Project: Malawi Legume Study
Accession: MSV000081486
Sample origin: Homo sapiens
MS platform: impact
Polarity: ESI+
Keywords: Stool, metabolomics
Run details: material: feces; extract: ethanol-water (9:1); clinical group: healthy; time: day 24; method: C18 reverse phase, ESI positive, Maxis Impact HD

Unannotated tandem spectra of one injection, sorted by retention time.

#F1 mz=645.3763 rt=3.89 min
> 50 %: 177.1092, 133.0836 | 15–50 %: 643.6968, 638.3779, 602.0303, 349.1806, 339.1962, 301.8372, 285.0434, 254.1405, 232.1223, 221.1404, 167.0885, 87.0474

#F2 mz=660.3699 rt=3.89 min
> 50 %: 660.3754 | 15–50 %: 658.7241, 640.9973, 602.0229, 540.0100, 322.2488, 177.1089, 144.0774, 133.0854 | ≤ 15 %: 658.0000, 649.9932, 641.5037, 210.1115, 168.1105

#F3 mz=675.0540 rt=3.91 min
> 50 %: 675.0600, 673.0460, 672.7104 | 15–50 %: 673.3821, 672.0732, 622.0200, 610.9237, 495.7015, 325.3926, 316.8561, 228.9473, 210.0048, 199.1252, 102.0703

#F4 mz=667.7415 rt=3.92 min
> 50 %: 177.1097, 133.0849, 89.0599 | 15–50 %: 622.0255, 602.0246, 221.1454, 168.1097, 146.0936, 102.0704 | ≤ 15 %: 220.8915, 218.1153, 144.0786, 124.0821, 80.0529

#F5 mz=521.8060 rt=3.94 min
> 50 %: 133.0852 | 15–50 %: 265.1644, 199.1171, 177.1096, 102.0695, 89.0618 | ≤ 15 %: 520.0330, 331.1914, 221.1493, 213.7560, 188.1028, 178.1152, 144.0768, 87.0455

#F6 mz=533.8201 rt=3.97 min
> 50 %: 133.0856, 89.0609 | 15–50 %: 221.1335, 199.1246, 177.1124, 155.0980, 124.0823, 102.0673 | ≤ 15 %: 175.0816, 166.0879, 146.0902, 144.0690, 87.0417, 80.0563

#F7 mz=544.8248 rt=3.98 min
> 50 %: 133.0838, 89.0611 | 15–50 %: 221.1366, 199.1235, 177.1104, 168.1051, 155.0983, 146.0911, 124.0807, 102.0694, 87.0447 | ≤ 15 %: 188.1024, 166.0905, 80.0572

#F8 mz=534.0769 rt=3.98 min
> 50 %: 133.0843, 89.0602 | 15–50 %: 370.8690, 221.1382, 187.0842, 177.1077, 155.0954, 146.0920, 131.0743, 124.0818, 111.0750, 102.0682, 80.0572 | ≤ 15 %: 87.0467

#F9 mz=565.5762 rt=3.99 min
> 50 %: 210.1116, 177.1078, 166.0897, 133.0844, 89.0616 | 15–50 %: 564.0472, 277.0929, 219.1024, 189.7767, 188.1050, 155.0993, 137.0638, 102.0686, 87.0457

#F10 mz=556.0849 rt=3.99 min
> 50 %: 133.0855, 89.0616 | 15–50 %: 221.1345, 188.1003, 177.1100, 155.1009, 146.0927, 124.0807, 102.0708 | ≤ 15 %: 199.1212, 166.0922, 144.0773, 117.0899, 87.0425

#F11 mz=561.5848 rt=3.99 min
> 50 %: 188.1038, 177.1073, 166.0896, 133.0846, 89.0601 | 15–50 %: 210.1130, 199.1248, 193.1106, 178.1170, 175.0840, 155.0998, 146.0925, 124.0808, 102.0682

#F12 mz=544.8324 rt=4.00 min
> 50 %: 177.1117, 146.0934, 133.0842, 89.0617 | 15–50 %: 221.1375, 178.1085, 168.1066, 124.0801, 102.0666, 80.0570 | ≤ 15 %: 424.9461, 257.1097, 164.1052, 155.1028

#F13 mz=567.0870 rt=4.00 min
> 50 %: 177.1099, 133.0858, 89.0609 | 15–50 %: 221.1378, 166.0905, 155.0971, 146.0926, 124.0791, 102.0676, 87.0457 | ≤ 15 %: 199.1240, 144.0773, 134.0882, 131.0663

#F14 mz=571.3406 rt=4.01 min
> 50 %: 133.0857, 89.0610 | 15–50 %: 236.1212, 221.1368, 210.1146, 188.1006, 177.1124, 168.1095, 155.1006, 144.0753, 124.0832, 102.0704 | ≤ 15 %: 232.1265, 90.0675

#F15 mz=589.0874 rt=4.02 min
> 50 %: 589.0816, 177.1103, 133.0859, 89.0611 | 15–50 %: 587.5629, 587.3207, 586.0421, 254.1442, 235.7894, 199.1252, 188.1009, 166.0897, 155.1003, 124.0811

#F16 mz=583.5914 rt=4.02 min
> 50 %: 177.1097, 133.0850, 89.0608 | 15–50 %: 558.0140, 221.1347, 210.1128, 188.1037, 166.0904, 155.0973, 144.0781, 124.0804, 102.0680, 87.0460, 80.0575

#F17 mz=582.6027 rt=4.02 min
> 50 %: 177.1094, 133.0843, 89.0611 | 15–50 %: 257.8131, 243.1521, 232.1277, 221.1290, 188.1004, 174.0718, 166.0899, 155.0951, 124.0804, 102.0672, 80.0553

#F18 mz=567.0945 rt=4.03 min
> 50 %: 133.0841, 89.0603 | 15–50 %: 221.1371, 221.1095, 199.1254, 188.1058, 177.1087, 168.1038, 155.0970, 146.0923, 134.0889, 131.0682, 124.0798, 102.0687

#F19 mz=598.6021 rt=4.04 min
> 50 %: 177.1111, 133.0848, 89.0613 | 15–50 %: 233.0676, 221.1363, 188.1039, 178.1176, 155.0964, 146.0923, 144.0765, 124.0796, 102.0690, 80.0565 | ≤ 15 %: 199.1224

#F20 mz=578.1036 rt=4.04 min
> 50 %: 177.1112, 133.0843 | 15–50 %: 199.1234, 166.0890, 155.0972, 146.0938, 102.0672, 89.0603, 80.0588 | ≤ 15 %: 243.1590, 221.1358, 168.1052, 134.0882, 87.0454

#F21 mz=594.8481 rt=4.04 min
> 50 %: 177.1100, 133.0863, 89.0614 | 15–50 %: 287.1709, 221.1415, 188.1001, 166.0883, 146.0908, 144.0744, 102.0693, 87.0457 | ≤ 15 %: 265.1652, 233.0658, 190.1171

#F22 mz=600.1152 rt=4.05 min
> 50 %: 221.1353, 177.1112, 146.0924, 133.0847, 124.0810, 89.0604 | 15–50 %: 243.1469, 199.1230, 164.1008, 155.0978, 102.0695, 87.0462, 80.0557 | ≤ 15 %: 210.1147

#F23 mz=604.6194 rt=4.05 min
> 50 %: 177.1091, 133.0850, 89.0609 | 15–50 %: 254.1482, 232.1218, 188.1023, 166.0905, 146.0946, 124.0808, 102.0681, 87.0467, 80.0565 | ≤ 15 %: 210.1175, 155.0963

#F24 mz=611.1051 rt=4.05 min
> 50 %: 133.0853, 89.0605 | 15–50 %: 232.1232, 199.1250, 177.1110, 168.1064, 166.0904, 146.0935, 124.0818, 102.0681, 80.0568 | ≤ 15 %: 221.1312, 155.0991, 134.0878

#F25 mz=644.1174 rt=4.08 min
> 50 %: 644.1129, 177.1099, 133.0869, 89.0595 | 15–50 %: 642.6011, 640.9985, 602.0249, 279.8181, 221.1364, 166.0899, 155.0934, 146.0909, 144.0721, 102.0699

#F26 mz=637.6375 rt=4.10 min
> 50 %: 461.3228, 188.1004, 177.1094, 133.0846 | 15–50 %: 602.0213, 243.1438, 221.1392, 166.0872, 155.0987, 124.0798, 102.0679, 90.0648, 89.0615, 87.0434

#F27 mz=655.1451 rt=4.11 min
> 50 %: 177.1104, 133.0849, 89.0613 | 15–50 %: 265.1639, 243.1494, 221.1372, 199.1223, 168.1049, 155.0989, 146.0945, 124.0816, 102.0679, 87.0456, 80.0560

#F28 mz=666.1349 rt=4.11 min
> 50 %: 177.1104, 133.0852, 89.0610 | 15–50 %: 666.1257, 243.1513, 221.1353, 210.1145, 199.1244, 168.1042, 146.0939, 124.0807, 102.0678, 87.0460, 80.0565

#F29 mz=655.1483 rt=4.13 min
> 50 %: 177.1095, 133.0847, 124.0795, 89.0615 | 15–50 %: 265.1628, 221.1358, 199.1209, 155.0995, 146.0925, 102.0676 | ≤ 15 %: 653.3761, 117.0931, 91.0786, 87.0452

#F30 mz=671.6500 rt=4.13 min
> 50 %: 177.1106, 133.0851, 89.0613 | 15–50 %: 602.0372, 232.1249, 221.1367, 168.1048, 146.0932, 144.0774, 117.0905, 102.0676, 80.0572 | ≤ 15 %: 199.1195, 166.0915

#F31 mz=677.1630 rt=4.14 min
> 50 %: 177.1100, 133.0847, 89.0611 | 15–50 %: 265.1595, 221.1364, 199.1224, 155.0978, 124.0806, 102.0678 | ≤ 15 %: 243.1516, 190.1194, 134.0894, 87.0449, 80.0565

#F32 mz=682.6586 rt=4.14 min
> 50 %: 177.1098, 133.0855, 89.0616 | 15–50 %: 283.1710, 243.1525, 221.1317, 210.1130, 199.1263, 188.1065, 168.1052, 155.0923, 146.0935, 124.0808, 87.0454

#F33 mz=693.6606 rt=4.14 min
> 50 %: 177.1103, 133.0861, 89.0600 | 15–50 %: 254.1391, 243.1495, 221.1368, 210.1159, 188.1022, 166.0878, 155.0969, 124.0805 | ≤ 15 %: 276.1531, 117.0906, 102.0689

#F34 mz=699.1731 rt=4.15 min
> 50 %: 221.1362, 177.1115, 133.0857, 89.0613 | 15–50 %: 265.1629, 243.1512, 199.1229, 155.0979, 146.0929, 124.0800, 87.0449, 80.0570 | ≤ 15 %: 175.0927, 102.0679

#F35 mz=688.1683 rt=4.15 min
> 50 %: 177.1107, 133.0857, 89.0613 | 15–50 %: 243.1503, 221.1342, 199.1229, 166.0890, 155.0985, 146.0934, 124.0796, 102.0687, 87.0462 | ≤ 15 %: 265.1623, 131.0720

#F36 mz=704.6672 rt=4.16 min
> 50 %: 177.1109, 133.0847, 89.0618 | 15–50 %: 644.0146, 265.1660, 254.1379, 221.1389, 166.0902, 124.0801, 117.0911, 80.0557 | ≤ 15 %: 199.1240, 168.1037, 144.0771

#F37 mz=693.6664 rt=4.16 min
> 50 %: 133.0857, 89.0606 | 15–50 %: 265.1666, 232.1258, 221.1382, 210.1183, 199.1208, 177.1099, 166.0899, 124.0804, 102.0684, 87.0455 | ≤ 15 %: 622.0330, 146.0922

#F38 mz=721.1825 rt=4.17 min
> 50 %: 177.1106, 133.0846, 89.0611 | 15–50 %: 265.1594, 243.1502, 221.1357, 199.1234, 188.1006, 168.1042, 155.0994, 146.0925, 117.0906, 102.0690, 87.0459

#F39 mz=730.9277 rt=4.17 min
> 50 %: 177.1110, 133.0847, 89.0615 | 15–50 %: 730.9296, 265.1613, 221.1361, 199.1216, 155.0981, 146.0906, 144.0788, 124.0808, 102.0685, 87.0447, 80.0559

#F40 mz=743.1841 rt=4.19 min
> 50 %: 177.1112, 133.0849, 89.0608 | 15–50 %: 743.1767, 265.1613, 221.1378, 199.1237, 155.0988, 146.0938, 124.0812, 102.0678, 87.0459 | ≤ 15 %: 243.1481, 131.0658

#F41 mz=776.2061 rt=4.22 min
> 50 %: 177.1109, 133.0851, 89.0613 | 15–50 %: 776.1964, 265.1641, 243.1481, 221.1350, 199.1225, 146.0952, 124.0807, 102.0680, 87.0450 | ≤ 15 %: 774.7043, 232.1293

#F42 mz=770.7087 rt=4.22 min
> 50 %: 177.1099, 133.0847, 89.0613 | 15–50 %: 265.1667, 232.1268, 221.1374, 199.1243, 188.1032, 166.0886, 144.0769, 124.0795, 102.0693, 87.0463, 80.0566

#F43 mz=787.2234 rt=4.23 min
> 50 %: 177.1100, 133.0855, 89.0610 | 15–50 %: 265.1624, 243.1477, 221.1387, 199.1229, 168.1062, 155.0998, 124.0794, 102.0680, 87.0456, 80.0567 | ≤ 15 %: 117.0903

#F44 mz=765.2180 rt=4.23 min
> 50 %: 221.1359, 177.1110, 133.0862, 89.0612 | 15–50 %: 265.1620, 243.1507, 199.1246, 168.1074, 146.0934, 124.0807, 117.0911, 102.0679 | ≤ 15 %: 155.0991, 87.0450

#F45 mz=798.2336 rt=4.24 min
> 50 %: 177.1108, 133.0849, 89.0611 | 15–50 %: 265.1635, 243.1488, 221.1368, 199.1237, 124.0801, 117.0905, 102.0685 | ≤ 15 %: 309.1855, 155.0985, 146.0940, 87.0456

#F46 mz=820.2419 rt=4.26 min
> 50 %: 177.1093, 133.0847, 89.0609 | 15–50 %: 265.1610, 243.1494, 221.1348, 199.1252, 124.0811, 117.0906, 87.0456 | ≤ 15 %: 309.1895, 190.1164, 168.1057, 155.0973

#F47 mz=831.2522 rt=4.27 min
> 50 %: 177.1099, 133.0848, 89.0607 | 15–50 %: 265.1637, 243.1484, 221.1348, 199.1226, 168.1053, 155.0974, 146.0923, 117.0904, 87.0459 | ≤ 15 %: 190.1167, 124.0806

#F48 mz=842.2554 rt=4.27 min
> 50 %: 133.0844, 89.0607 | 15–50 %: 265.1604, 243.1513, 221.1354, 199.1227, 177.1097, 146.0925, 124.0796, 87.0461 | ≤ 15 %: 840.7402, 155.0978, 117.0901, 102.0670

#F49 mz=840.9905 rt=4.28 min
> 50 %: 177.1105, 133.0845, 89.0603 | 15–50 %: 265.1623, 243.1482, 221.1355, 199.1233, 168.1050, 146.0930, 124.0803, 117.0915, 87.0461 | ≤ 15 %: 155.0983, 80.0564

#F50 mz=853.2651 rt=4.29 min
> 50 %: 221.1358, 177.1104, 133.0849, 89.0611 | 15–50 %: 309.1895, 265.1637, 243.1497, 199.1232, 155.0969, 146.0934, 124.0805, 117.0902, 87.0453 | ≤ 15 %: 168.1063

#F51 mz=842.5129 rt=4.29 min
> 50 %: 177.1102, 133.0845, 89.0610 | 15–50 %: 265.1624, 243.1503, 221.1335, 199.1224, 155.0982, 146.0921, 124.0810, 102.0677, 87.0457, 80.0560 | ≤ 15 %: 287.1720

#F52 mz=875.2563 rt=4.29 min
> 50 %: 177.1105, 133.0858, 89.0608 | 15–50 %: 875.2480, 265.1619, 243.1511, 221.1357, 199.1226, 146.0931, 131.0681, 124.0810, 102.0675, 87.0461, 80.0562

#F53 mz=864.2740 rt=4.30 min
> 50 %: 133.0848, 89.0610 | 15–50 %: 265.1619, 243.1484, 221.1359, 199.1254, 177.1107, 146.0949, 87.0458 | ≤ 15 %: 309.1902, 175.0956, 155.0977, 131.0703, 117.0892

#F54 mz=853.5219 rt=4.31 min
> 50 %: 133.0858, 89.0600 | 15–50 %: 353.2074, 265.1638, 221.1353, 199.1248, 177.1111, 155.0983, 146.0927, 131.0662, 124.0811, 102.0678, 87.0468, 80.0570

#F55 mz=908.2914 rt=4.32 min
> 50 %: 177.1106, 133.0846, 89.0603 | 15–50 %: 309.1909, 265.1610, 243.1475, 221.1343, 199.1237, 124.0804, 117.0905, 87.0468 | ≤ 15 %: 166.0867, 146.0935, 80.0571

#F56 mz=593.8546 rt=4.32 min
> 50 %: 177.1101, 133.0847, 89.0607 | 15–50 %: 221.1363, 199.1239, 168.1054, 155.0974, 146.0933, 124.0801, 102.0682, 87.0455, 80.0560 | ≤ 15 %: 166.0888, 144.0755

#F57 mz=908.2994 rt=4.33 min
> 50 %: 177.1100, 133.0840, 89.0599 | 15–50 %: 309.1883, 265.1609, 243.1539, 221.1356, 199.1226, 155.0950, 146.0921, 124.0792, 102.0665, 87.0458 | ≤ 15 %: 134.0909

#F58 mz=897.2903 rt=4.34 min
> 50 %: 177.1116, 133.0842, 89.0601 | 15–50 %: 309.1897, 265.1631, 243.1487, 221.1313, 199.1261, 166.0924, 155.0975, 146.0907, 124.0806 | ≤ 15 %: 212.1372, 102.0682

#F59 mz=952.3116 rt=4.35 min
> 50 %: 177.1096, 133.0833, 89.0611 | 15–50 %: 265.1573, 221.1330, 124.0791 | ≤ 15 %: 950.8054, 950.2845, 175.0895, 166.0918, 155.0944, 117.0887, 102.0680, 80.0572

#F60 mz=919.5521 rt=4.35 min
> 50 %: 177.1094, 133.0840, 89.0606 | 15–50 %: 918.0417, 243.1499, 155.0954, 102.0679 | ≤ 15 %: 917.7632, 622.0225, 265.1411, 199.1222, 131.0654, 124.0797, 87.0418

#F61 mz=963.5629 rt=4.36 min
> 50 %: 221.1350, 177.1072, 133.0835, 89.0592 | 15–50 %: 962.0535, 961.8148, 265.1585, 199.1204, 168.1042, 146.0920, 124.0780, 117.0886, 102.0679, 87.0426

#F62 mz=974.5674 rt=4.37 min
> 50 %: 974.5558, 177.1076, 133.0837, 89.0592 | 15–50 %: 972.8646, 972.8059, 265.1602, 221.1320, 178.1090, 157.0847, 146.0936, 124.0791, 113.0592, 102.0668

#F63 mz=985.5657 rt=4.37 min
> 50 %: 985.5610, 177.1088, 133.0832, 89.0593 | 15–50 %: 983.8086, 982.5825, 969.3031, 287.1681, 243.1449, 221.1308, 146.0925, 131.0672, 124.0792, 115.0733

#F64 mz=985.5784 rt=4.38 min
> 50 %: 177.1087, 133.0827, 89.0611 | 15–50 %: 983.8232, 983.5545, 982.8322, 309.1784, 287.1699, 265.1545, 243.1478, 175.0951, 155.0969, 146.0903, 87.0472

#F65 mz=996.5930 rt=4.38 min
> 50 %: 133.0831, 89.0598 | 15–50 %: 995.0733, 994.0619, 309.1887, 243.1452, 221.1328, 219.1183, 190.1135, 177.1071, 155.0926, 131.0686, 124.0822, 117.0900

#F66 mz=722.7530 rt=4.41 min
> 50 %: 177.1113, 133.0849, 89.0605 | 15–50 %: 232.1294, 221.1385, 210.1122, 190.1210, 188.1023, 168.1069, 166.0897, 144.0742, 124.0814, 117.0890, 102.0697

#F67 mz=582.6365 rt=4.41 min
> 50 %: 177.1102, 133.0852, 89.0607 | 15–50 %: 221.1355, 199.1232, 168.1064, 155.0987, 146.0928, 124.0800, 102.0682, 87.0458, 80.0566 | ≤ 15 %: 210.1139, 188.1015

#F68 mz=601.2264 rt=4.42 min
> 50 %: 177.1103, 133.0850, 89.0612 | 15–50 %: 221.1359, 166.0899, 155.0975, 146.0931, 124.0809, 102.0689, 87.0447, 80.0563 | ≤ 15 %: 199.1252, 168.1064, 144.0768

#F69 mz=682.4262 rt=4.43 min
> 50 %: 177.1116, 133.0849, 89.0611 | 15–50 %: 221.1369, 188.1038, 168.1040, 155.0977, 146.0924, 124.0816, 102.0680, 87.0453, 80.0559 | ≤ 15 %: 166.0900, 117.0902

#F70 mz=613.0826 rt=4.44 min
> 50 %: 177.1096, 133.0854, 89.0611 | 15–50 %: 221.1358, 168.1060, 166.0883, 155.0976, 146.0929, 124.0809, 102.0693, 87.0450, 80.0565 | ≤ 15 %: 199.1219, 175.0908

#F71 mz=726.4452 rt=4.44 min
> 50 %: 177.1116, 133.0855, 89.0610 | 15–50 %: 243.1488, 221.1366, 199.1243, 190.1184, 168.1067, 146.0937, 124.0805, 117.0875, 102.0685, 87.0454 | ≤ 15 %: 80.0559

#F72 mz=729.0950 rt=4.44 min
> 50 %: 177.1117, 133.0840, 89.0611 | 15–50 %: 243.1523, 221.1374, 210.1155, 199.1238, 168.1064, 166.0902, 146.0959, 144.0768, 124.0814, 102.0692, 87.0456

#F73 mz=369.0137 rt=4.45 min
> 50 %: 358.0013, 349.0050, 348.3996, 339.2254, 339.0053, 247.9314 | 15–50 %: 367.1418, 348.0125, 324.0995, 304.9124, 279.7561, 212.9159, 149.1346, 131.9935

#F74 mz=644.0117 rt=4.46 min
> 50 %: 644.0082, 177.1113, 133.0852, 89.0611 | 15–50 %: 640.9971, 221.1371, 199.1216, 168.1077, 146.0921, 144.0764, 124.0798, 102.0688, 87.0457, 80.0562

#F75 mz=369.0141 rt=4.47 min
> 50 %: 349.0007, 247.9313 | 15–50 %: 355.9503, 350.0021, 348.7337, 342.9338, 337.9984, 320.1515, 313.9402, 252.9429, 185.9499, 178.9184, 140.0019, 120.9787

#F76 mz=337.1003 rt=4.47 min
> 50 %: 337.1000 | ≤ 15 %: 335.1166, 331.9243, 327.1336, 284.0493, 268.9295, 261.0249, 257.0814, 242.0818, 235.0773, 230.8699, 193.1515, 138.9892, 135.1139

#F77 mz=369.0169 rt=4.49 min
> 50 %: 358.0040, 349.0064, 348.0027, 331.2144 | 15–50 %: 359.0147, 348.7168, 339.7599, 319.9358, 313.9445, 310.9352, 296.9826, 288.7212, 254.9205, 246.9178

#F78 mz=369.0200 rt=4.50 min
> 50 %: 360.0044, 342.9135, 339.7371, 303.9480, 288.6974, 276.9794, 276.7034, 246.9184, 245.9320, 241.9504, 228.9053, 149.9516, 120.9718 | 15–50 %: 124.9904

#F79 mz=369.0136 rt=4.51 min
> 50 %: 349.0058, 247.9296 | 15–50 %: 354.2546, 350.9600, 340.0032, 337.9991, 327.9507, 311.8882, 307.9564, 297.9861, 267.9909, 247.0847, 244.8934, 212.9116

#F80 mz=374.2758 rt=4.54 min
> 50 %: 355.2609 | 15–50 %: 356.2639 | ≤ 15 %: 374.2747, 337.2517, 273.1832, 254.2015, 245.1518, 239.1769, 227.1776, 213.1617, 199.1466, 185.1317, 159.1160, 145.1005

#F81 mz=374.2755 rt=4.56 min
> 50 %: 355.2611 | 15–50 %: 356.2635 | ≤ 15 %: 374.2777, 337.2489, 255.2061, 254.2012, 245.1511, 240.1809, 239.1780, 213.1605, 199.1460, 185.1305, 159.1135, 145.1008

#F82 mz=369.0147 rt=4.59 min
> 50 %: 348.0114, 247.9255, 229.9197 | 15–50 %: 353.9561, 329.9912, 325.1246, 319.0251, 268.9184, 267.9316, 254.9244, 212.9199, 208.9211, 201.9697, 185.9448

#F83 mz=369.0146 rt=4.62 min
> 50 %: 338.7154, 285.9498, 247.9337 | 15–50 %: 353.4035, 348.3806, 348.0120, 339.9984, 333.9439, 317.6841, 301.2425, 286.8203, 251.9238, 243.9330, 165.0993

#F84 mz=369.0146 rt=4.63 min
> 50 %: 358.0135, 349.0856, 349.0431, 338.9978, 338.0008, 285.9508, 247.9352 | 15–50 %: 355.9630, 348.0053, 326.9973, 305.8416, 278.1647, 269.9313, 254.9185

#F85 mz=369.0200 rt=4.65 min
> 50 %: 367.3349, 358.0009, 349.9714, 349.0013, 348.0003, 338.8860, 329.2004, 320.8628, 271.9338, 248.9165, 247.9294, 247.8421, 212.9136, 116.0501

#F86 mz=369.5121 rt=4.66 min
> 50 %: 360.0106, 358.2606, 357.4407, 349.0016, 348.7130, 348.0040, 339.0030, 309.2033, 296.9345, 285.9504, 269.9359, 247.9304, 177.0601, 138.9871

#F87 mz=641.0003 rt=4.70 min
> 50 %: 641.0079, 602.0149, 89.0616 | 15–50 %: 603.0366, 594.0143, 414.7614, 252.1670, 227.0527, 177.1103, 168.1042, 144.0679, 133.0880 | ≤ 15 %: 547.3306, 175.0860

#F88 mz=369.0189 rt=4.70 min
> 50 %: 247.9312 | 15–50 %: 359.9970, 358.0151, 355.9582, 349.0016, 309.2159, 307.9500, 297.9799, 296.9359, 287.9527, 245.9395, 210.9936, 153.0101, 147.1128

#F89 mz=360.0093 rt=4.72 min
> 50 %: 358.0005, 348.9976, 163.0740 | 15–50 %: 358.2673, 349.9987, 348.0041, 341.2450, 340.0107, 338.9998, 328.9827, 305.8300, 265.9385, 265.1414, 145.8125

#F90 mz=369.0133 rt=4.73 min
> 50 %: 360.0130, 349.0002, 348.7607, 338.7074, 271.9341, 247.9265, 147.1204, 146.1120, 136.9229 | 15–50 %: 350.0029, 339.0060, 331.9524, 226.9776, 117.0846

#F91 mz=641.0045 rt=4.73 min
> 50 %: 641.0009, 602.0226 | 15–50 %: 610.6212, 523.9271, 499.9531, 455.9961, 347.9753, 288.0013, 283.1696, 147.9505, 143.0454, 135.0976, 133.0865, 87.0485
